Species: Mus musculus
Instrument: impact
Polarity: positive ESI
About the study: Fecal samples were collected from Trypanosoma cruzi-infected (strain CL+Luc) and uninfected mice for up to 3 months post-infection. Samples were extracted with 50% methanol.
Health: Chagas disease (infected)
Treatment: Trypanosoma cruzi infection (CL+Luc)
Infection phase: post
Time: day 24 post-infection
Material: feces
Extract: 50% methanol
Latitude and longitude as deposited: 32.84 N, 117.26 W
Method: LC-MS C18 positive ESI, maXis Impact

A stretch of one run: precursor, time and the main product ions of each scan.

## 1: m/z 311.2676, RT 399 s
67.061 13
79.061 28
81.076 64
83.091 11
91.060 20
93.076 44
95.091 100
96.095 11
97.070 11
105.075 23
107.091 44
109.106 56
119.089 34
121.107 44
123.121 18
131.091 25
133.107 39
135.122 44
137.137 16
145.104 15
147.123 25
149.137 26
151.117 14
159.122 19
161.138 26
163.116 11
165.095 12
261.223 11

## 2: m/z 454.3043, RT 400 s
95.091 7
107.092 8
109.106 10
119.091 8
121.108 9
125.100 10
135.122 13
143.112 16
145.105 7
147.123 12
155.015 7
159.121 12
161.138 11
171.121 9
173.137 12
175.154 10
185.137 23
187.152 11
191.148 8
201.169 15
239.183 9
282.283 15
295.245 8
313.278 100
314.281 22
335.274 6
437.345 23
438.347 8

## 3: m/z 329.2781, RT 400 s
67.061 15
79.061 18
81.076 76
91.061 13
93.076 39
95.092 100
97.071 14
105.076 20
107.091 38
109.107 83
119.091 23
121.106 52
123.121 30
131.090 16
133.107 27
135.123 35
137.138 13
139.117 16
145.106 20
147.122 31
149.137 20
155.112 26
159.121 14
161.137 26
173.127 12
243.217 11
261.225 31
279.236 28

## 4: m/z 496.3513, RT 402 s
86.102 5
104.113 24
125.005 7
184.078 100
185.081 7
258.114 3
313.278 5
478.331 4

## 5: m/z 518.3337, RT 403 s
86.102 6
104.113 45
105.115 3
125.005 3
146.987 20
184.078 41
188.076 4
266.104 3
313.278 22
314.280 5
415.226 2
459.250 100
460.254 31
461.258 5
478.326 3
515.372 8
516.372 3

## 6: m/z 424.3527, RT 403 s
81.076 4
85.035 100
86.036 3
91.059 3
95.091 11
104.113 3
107.091 4
109.105 5
119.091 4
121.106 10
123.122 5
133.106 7
135.122 6
144.107 29
145.105 5
147.123 8
149.101 11
151.081 16
159.120 4
161.138 6
163.154 6
184.077 7
185.136 3
189.130 5
191.111 7
335.190 13
353.204 7
355.262 3

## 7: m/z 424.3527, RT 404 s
81.076 7
83.091 5
85.034 100
86.038 5
95.091 7
97.107 5
105.074 7
107.091 7
109.107 7
121.104 9
123.121 6
135.121 8
144.107 23
147.121 10
149.101 66
150.106 14
151.079 13
157.055 5
161.135 10
175.116 6
184.078 7
189.131 25
191.110 10
203.146 9
263.236 6
317.183 7
335.191 20
353.202 12

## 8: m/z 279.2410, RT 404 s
67.061 40
79.060 21
81.076 83
91.059 15
93.075 25
95.091 100
104.113 8
105.050 7
105.077 8
107.091 16
109.106 58
119.091 14
121.105 14
123.086 7
123.122 15
131.092 22
135.120 23
137.137 15
145.104 12
147.124 13
149.135 19
151.151 11
154.946 7
159.121 7
163.152 7
173.137 16
184.079 11
264.235 8

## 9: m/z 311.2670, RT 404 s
81.076 21
83.091 10
91.060 7
93.077 16
95.092 26
97.016 17
109.108 10
111.031 36
111.126 8
119.092 6
123.123 9
133.108 12
135.119 5
145.107 8
147.122 8
150.134 6
159.125 6
161.137 10
167.094 100
168.096 9
169.090 6
184.078 7
197.050 6

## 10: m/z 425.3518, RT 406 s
85.034 10
95.091 4
109.105 5
121.106 7
123.123 5
133.106 4
135.120 6
145.107 6
147.122 6
149.101 100
149.137 5
150.105 13
151.081 5
159.121 4
175.117 14
189.133 36
190.133 4
191.111 6
201.133 6
203.148 9
215.148 5
257.192 4
309.261 5
310.266 5
335.187 4
355.267 4
356.267 5
425.349 8

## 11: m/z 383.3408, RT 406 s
81.076 27
93.076 20
95.091 25
105.076 39
107.091 36
109.107 30
117.075 19
119.091 28
121.106 41
131.090 37
133.106 70
135.121 36
143.089 23
145.106 100
147.122 60
149.138 24
157.107 88
159.122 99
160.126 16
161.138 38
171.122 23
173.139 39
185.137 19
199.153 31
213.168 35
253.198 23
281.229 21
365.323 45

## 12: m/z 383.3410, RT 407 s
81.076 47
91.060 23
93.077 22
95.091 39
105.074 35
107.091 42
109.106 35
119.090 27
121.106 41
131.091 41
133.106 58
135.122 28
143.091 27
145.106 100
147.121 76
149.138 30
157.106 91
159.122 89
161.138 49
171.122 20
173.138 33
185.137 27
187.154 22
199.152 33
213.168 34
253.198 24
281.229 22
365.322 39

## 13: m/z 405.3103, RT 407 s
105.076 7
107.091 8
119.091 9
121.106 7
133.107 11
145.106 47
147.122 16
149.138 21
159.122 14
161.138 13
173.139 9
187.153 9
199.153 24
201.168 19
213.168 15
215.184 21
227.147 8
227.184 11
241.199 7
245.158 8
309.261 100
310.265 24
319.246 10
337.256 30
355.266 58
356.269 12
369.281 24
373.277 7

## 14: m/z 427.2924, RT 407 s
81.076 3
85.035 7
93.076 4
95.091 3
109.106 3
119.092 5
121.106 6
123.123 3
135.124 4
147.124 5
149.101 100
149.136 4
150.105 12
151.080 6
163.118 3
165.095 4
174.111 4
175.117 15
187.115 5
189.132 44
190.138 5
201.134 4
203.147 14
215.146 3
357.274 3
424.345 6
425.346 7

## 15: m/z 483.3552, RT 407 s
95.092 6
97.105 5
109.107 4
123.120 4
135.123 8
149.102 8
149.138 4
155.014 7
184.078 4
189.135 5
240.106 4
265.257 7
308.299 20
309.305 10
313.277 16
333.242 6
339.292 100
340.295 47
341.299 5
350.244 7
353.202 9
371.216 5
420.265 4
463.285 5
480.275 26
480.341 6
481.294 90
481.328 73

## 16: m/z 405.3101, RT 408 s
105.075 8
107.091 11
109.107 8
119.091 9
121.106 9
133.107 12
145.106 53
147.122 17
149.137 20
159.122 17
161.138 14
185.138 8
187.153 11
199.152 25
201.168 17
213.168 23
215.184 23
227.148 7
227.183 10
241.199 7
245.157 10
309.261 100
310.265 24
319.246 10
337.256 26
355.266 47
356.269 12
369.282 22

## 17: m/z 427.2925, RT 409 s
85.033 3
93.076 3
95.092 6
109.106 4
121.107 8
123.122 3
133.105 3
135.087 3
135.122 5
147.122 3
149.101 100
150.104 10
159.120 4
163.116 4
175.117 15
189.132 42
190.136 7
191.109 3
203.147 12
355.216 3
424.344 7
425.289 5
425.342 5

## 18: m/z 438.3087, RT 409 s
84.088 2
109.107 3
121.107 3
149.101 4
155.015 8
189.133 2
266.288 100
267.292 22
284.299 23
285.302 4
364.262 5
420.290 3
435.319 4
438.302 9

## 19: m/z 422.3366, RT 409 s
107.092 10
131.091 8
133.106 10
145.106 34
147.121 12
149.101 49
149.138 10
159.122 12
161.137 7
175.118 8
189.131 20
199.152 19
201.167 10
213.169 18
215.184 16
241.199 8
245.158 9
309.262 100
310.265 22
337.211 11
337.256 23
355.216 14
355.268 47
356.272 18
369.281 27
370.291 10
373.280 15
405.305 7

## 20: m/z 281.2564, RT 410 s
67.062 21
69.076 20
79.060 30
81.076 69
83.092 37
91.060 29
93.076 41
95.091 100
97.070 15
97.107 43
105.075 30
107.091 46
109.107 57
111.086 10
119.091 43
121.106 45
123.122 25
133.106 62
135.122 32
137.102 11
137.137 11
147.122 41
149.137 25
161.137 29
163.153 17
165.133 11
175.153 13
245.230 16

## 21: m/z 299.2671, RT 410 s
67.061 13
69.077 20
79.060 17
81.076 68
83.092 48
91.060 22
93.076 40
95.091 100
97.071 17
97.107 45
105.075 29
107.091 44
109.107 72
111.086 15
119.091 40
121.107 53
123.122 24
133.106 47
135.122 44
147.122 41
149.138 34
151.117 11
161.138 30
163.153 23
175.153 21
189.169 12
245.231 13
263.241 14

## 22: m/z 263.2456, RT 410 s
67.062 35
79.061 29
81.076 76
83.093 8
91.060 23
93.076 43
95.055 11
95.091 100
97.071 9
97.106 10
105.075 32
107.091 47
109.070 8
109.107 83
119.091 25
121.107 42
123.086 12
123.121 16
133.105 23
135.122 39
137.102 14
147.122 45
149.138 21
161.138 26
163.153 14
203.184 8
245.229 24
263.242 34

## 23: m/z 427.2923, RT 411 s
85.035 7
86.103 9
109.106 7
132.107 6
133.107 12
135.121 11
147.122 11
149.101 100
150.105 10
151.081 32
161.135 11
165.096 14
175.117 14
184.078 24
189.132 27
190.134 7
191.111 17
192.112 9
203.147 8
205.125 8
337.209 23
338.210 14
339.225 13
355.216 24
356.224 7
424.349 8
425.284 8
425.341 7

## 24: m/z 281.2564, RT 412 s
67.061 19
69.076 25
79.061 25
81.076 85
83.092 53
91.060 28
93.076 45
95.091 100
97.071 15
97.107 35
105.076 45
107.091 41
109.106 58
111.085 19
111.122 11
119.091 47
121.106 47
123.122 26
133.107 51
135.122 31
137.101 15
137.138 12
147.123 40
149.137 27
161.137 29
163.152 17
175.153 13
245.231 15

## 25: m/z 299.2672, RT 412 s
69.077 28
79.061 22
81.076 67
83.092 46
91.060 25
93.076 49
95.091 100
97.070 15
97.107 40
105.075 27
107.091 53
109.107 72
111.087 14
111.122 12
119.091 47
121.107 50
123.122 25
133.107 48
135.122 40
137.137 12
139.116 13
147.122 43
149.138 29
161.137 28
163.153 23
175.153 20
245.230 13
263.241 12

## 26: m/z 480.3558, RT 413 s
86.103 23
104.113 64
105.117 4
125.005 46
149.102 3
166.067 7
181.031 29
182.035 2
184.078 100
185.082 5
240.104 27
241.107 3
313.278 3
339.293 3
356.152 4

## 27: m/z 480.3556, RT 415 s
71.080 2
81.076 2
86.103 20
98.990 5
104.113 65
105.115 3
125.005 46
165.096 9
166.068 6
181.031 27
182.034 3
184.078 100
185.080 8
203.110 3
205.130 2
240.103 25
241.109 2
293.275 2
310.145 3
333.240 3
339.297 2
356.151 8
357.158 3

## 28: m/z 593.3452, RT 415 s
146.065 3
180.107 36
181.109 4
192.070 2
263.242 3
301.159 100
302.161 18
303.170 5
466.237 7
467.241 4

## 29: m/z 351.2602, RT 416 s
95.092 7
107.090 4
109.109 4
123.049 7
133.103 7
135.122 4
159.121 4
161.139 3
167.040 4
179.040 6
209.002 8
333.158 5
335.172 5
349.238 100

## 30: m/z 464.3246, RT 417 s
95.091 3
98.989 4
123.122 2
149.102 7
155.016 7
189.131 6
292.303 100
293.307 18
310.315 27
311.318 6
315.235 4
390.279 7
446.305 5

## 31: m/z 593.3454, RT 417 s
146.065 5
174.060 3
180.107 36
181.109 4
192.070 3
245.232 5
263.240 6
281.251 4
299.142 3
301.158 100
302.162 19
303.173 13
304.175 2
466.236 20
467.240 6

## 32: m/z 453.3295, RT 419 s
93.075 7
95.091 12
107.091 11
109.108 14
115.042 100
121.108 18
123.050 18
133.105 10
135.122 12
137.066 35
147.122 13
149.100 11
149.136 8
151.083 7
159.121 9
161.136 10
163.151 8
165.095 22
177.096 10
187.150 8
191.113 10
201.170 7
205.125 14
247.178 7
357.283 34
361.276 32
389.213 7
397.273 8

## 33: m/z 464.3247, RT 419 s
95.091 7
97.107 3
109.107 3
119.090 3
139.080 2
145.106 2
147.119 3
149.101 14
151.079 4
155.015 8
163.155 3
189.128 7
292.304 100
293.306 22
310.313 24
311.317 7
315.231 9
316.242 3
390.279 6
446.299 5
461.285 3

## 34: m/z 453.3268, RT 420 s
81.077 12
95.090 15
109.106 21
115.042 33
119.092 14
123.050 22
123.120 22
131.093 14
135.122 16
137.066 20
145.110 14
147.121 14
149.103 14
149.138 29
151.079 25
159.124 14
161.138 12
163.082 12
165.096 79
175.154 13
191.114 15
205.129 26
221.160 15
247.171 12
317.251 55
357.284 100
358.289 19
397.271 21

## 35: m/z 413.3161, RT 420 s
81.075 6
93.076 5
95.092 5
107.091 7
109.107 7
119.091 6
121.071 5
121.107 6
123.050 7
123.123 10
133.106 5
135.121 12
137.065 100
138.067 15
147.122 8
149.063 5
149.099 6
149.138 6
151.083 5
161.138 9
163.081 23
175.080 6
175.155 5
177.095 52
189.096 11
191.111 31
192.112 5
205.128 7

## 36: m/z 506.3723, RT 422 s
86.102 17
98.988 2
104.113 71
105.115 6
125.005 29
135.122 2
149.137 2
166.068 6
181.031 18
184.078 100
185.082 4
240.104 22
241.107 3
339.290 4

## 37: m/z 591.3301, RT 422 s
124.082 3
131.075 3
180.107 32
181.109 4
299.143 9
301.159 100
302.161 21
303.173 20
304.177 4
466.236 22
467.240 6

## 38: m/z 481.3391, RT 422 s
104.113 53
125.010 11
135.120 8
147.124 10
149.100 30
165.096 32
166.066 8
181.031 12
184.076 52
187.042 16
209.123 8
224.096 100
225.104 10
240.098 8
280.159 11
292.160 9
315.228 11
317.250 40
318.252 12
348.218 13
463.319 9
479.285 18
479.315 22

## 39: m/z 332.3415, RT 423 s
91.060 72
92.063 3
240.273 100
241.276 11

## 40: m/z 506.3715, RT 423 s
86.103 12
98.989 2
104.112 57
105.115 5
109.109 3
125.005 34
131.076 12
141.023 3
151.076 2
166.067 5
181.029 20
184.078 100
185.080 5
240.103 21
241.108 3
327.183 3
327.301 3
339.289 9
503.281 3
503.336 6
504.321 5
504.367 5

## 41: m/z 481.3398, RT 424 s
104.113 40
109.109 37
125.005 25
126.025 21
147.122 27
149.100 48
149.138 19
161.102 18
165.096 94
181.030 23
184.076 100
205.126 26
224.095 51
240.098 38
317.248 35
425.355 18
479.279 54
479.312 43

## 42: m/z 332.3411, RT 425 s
91.060 85
92.063 6
240.273 100
241.276 16

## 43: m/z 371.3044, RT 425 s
81.077 29
93.076 35
95.092 46
105.076 36
107.091 46
109.108 43
119.091 33
121.107 62
133.106 63
135.122 66
145.105 24
147.123 88
149.102 26
149.138 79
159.121 43
161.138 100
163.154 57
173.138 32
175.153 50
187.151 50
189.168 38
201.169 39
203.183 30
211.154 33
215.184 71
229.165 31
235.174 24
261.189 44

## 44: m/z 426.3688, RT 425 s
81.076 12
85.035 44
95.092 10
109.108 15
119.089 15
121.106 10
133.107 15
135.121 8
147.121 10
149.137 15
151.081 17
161.137 14
163.154 12
171.119 12
175.155 13
177.133 8
189.130 8
189.165 10
191.113 10
201.169 14
205.129 8
215.185 17
229.201 11
235.176 9
261.187 8
339.270 11
371.297 100
372.302 23

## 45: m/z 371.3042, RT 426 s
81.076 37
93.075 48
95.091 64
105.075 39
107.091 81
109.107 62
119.090 75
121.106 85
131.091 37
133.106 81
135.122 100
145.106 45
147.122 96
149.138 98
159.121 45
161.138 93
163.153 45
175.153 76
177.132 39
187.153 44
189.169 34
201.169 57
211.152 43
215.184 83
229.163 34
243.214 33
261.188 43
321.260 33

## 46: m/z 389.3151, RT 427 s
81.076 16
93.076 20
95.091 22
105.076 17
107.091 32
109.107 26
119.091 24
121.107 32
133.107 34
135.122 49
145.106 16
147.122 39
149.137 35
159.122 20
161.137 44
163.153 23
175.153 31
177.133 16
187.153 22
201.169 20
215.183 47
229.199 19
243.215 16
261.188 25
321.262 18
339.273 15
371.298 100
372.302 27

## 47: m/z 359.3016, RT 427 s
79.061 14
81.075 19
93.076 20
95.091 33
107.092 29
109.107 25
119.091 15
121.107 73
122.110 13
133.106 32
135.122 95
137.101 14
145.107 16
147.122 28
149.137 48
151.115 13
161.139 17
163.154 17
175.151 13
181.127 15
195.143 20
231.216 15
241.199 12
249.224 12
259.209 20
277.220 100
278.224 18
359.299 15

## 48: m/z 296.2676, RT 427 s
67.061 10
81.075 14
83.089 7
91.060 12
95.091 13
105.075 5
107.092 7
109.107 10
110.067 25
119.090 6
121.108 12
131.088 9
133.109 6
135.123 6
139.120 8
147.122 26
151.118 8
159.120 7
163.115 5
250.257 14
278.251 100
279.256 19

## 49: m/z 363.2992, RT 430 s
123.049 100
124.053 5
133.106 4
137.064 7
149.063 27
149.113 4
151.082 4
159.122 4
163.081 48
177.095 8

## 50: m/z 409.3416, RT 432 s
95.090 13
97.108 10
113.005 8
119.092 8
121.105 9
123.049 100
131.092 8
133.105 14
135.121 9
137.065 22
137.138 7
149.065 34
149.138 8
151.080 23
159.122 8
161.066 7
161.136 12
163.081 25
173.141 8
175.154 9
177.098 10
185.136 13
215.113 8
215.183 9
361.237 27
391.324 48
392.330 11
407.287 9

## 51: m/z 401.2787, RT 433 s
72.088 2
81.076 4
95.092 3
105.076 2
107.092 3
109.106 2
121.105 2
123.084 5
123.122 2
135.085 3
135.122 5
147.123 3
149.139 2
151.080 100
152.085 9
159.122 2
163.080 3
177.097 7
189.096 2
191.111 32
192.116 5
203.110 4
205.127 11
206.134 3
401.275 3
